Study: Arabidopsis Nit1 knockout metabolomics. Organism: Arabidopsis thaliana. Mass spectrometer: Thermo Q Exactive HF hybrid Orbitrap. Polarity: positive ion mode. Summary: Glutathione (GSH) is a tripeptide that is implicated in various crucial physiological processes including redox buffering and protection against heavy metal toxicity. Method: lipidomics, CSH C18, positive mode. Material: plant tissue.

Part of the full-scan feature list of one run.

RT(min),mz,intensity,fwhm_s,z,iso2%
3.52,832.5711,3.2e6,2,1,-
3.52,836.5834,1.2e6,4,1,19
3.52,787.4531,9.6e5,2,1,-
3.52,304.2637,9.2e5,2,1,-
3.52,720.4981,8.0e5,2,1,-
3.52,755.5355,7.2e5,2,-,-
3.52,757.4294,6.9e5,2,1,-
3.52,429.7968,5.6e5,3,-,-
3.53,312.3263,2.5e6,2,1,-
3.53,813.5129,2.1e6,2,1,-
3.53,163.1330,1.6e6,113,-,-
3.53,368.4255,7.5e5,2,1,-
3.53,800.5806,7.4e5,5,1,-
3.54,324.2172,4.2e6,6,1,-
3.54,301.1412,2.8e6,2,1,-
3.54,413.2665,2.2e6,2,1,-
3.54,780.4813,8.3e5,2,1,-
3.54,403.7706,6.9e5,7,2,-
3.54,597.4142,5.9e5,1,-,-
3.54,819.4866,5.6e5,2,-,-
3.55,479.3737,1.3e6,2,1,-
3.56,884.6020,3.3e6,3,1,11
3.56,187.6235,1.6e6,2,-,-
3.56,770.5332,1.3e6,3,1,-
3.56,409.3790,1.3e6,2,-,-
3.56,187.6288,1.0e6,2,-,-
3.56,187.8742,7.2e5,2,-,-
3.56,421.3104,5.0e5,2,-,-
3.56,159.0112,5.0e5,25,-,-
3.56,806.5351,1.9e6,7,1,-
3.56,947.5132,1.4e6,3,1,25
3.57,231.6419,2.9e6,2,2,-
3.57,335.2583,2.7e6,2,1,-
3.57,954.6159,2.6e6,3,1,17
3.57,307.2270,1.9e6,2,-,-
3.57,231.6494,1.7e6,2,2,-
3.57,567.4414,1.6e6,2,-,-
3.57,231.8926,1.6e6,2,-,-
3.57,953.5966,1.0e6,2,-,-
3.57,231.9001,9.6e5,2,-,-
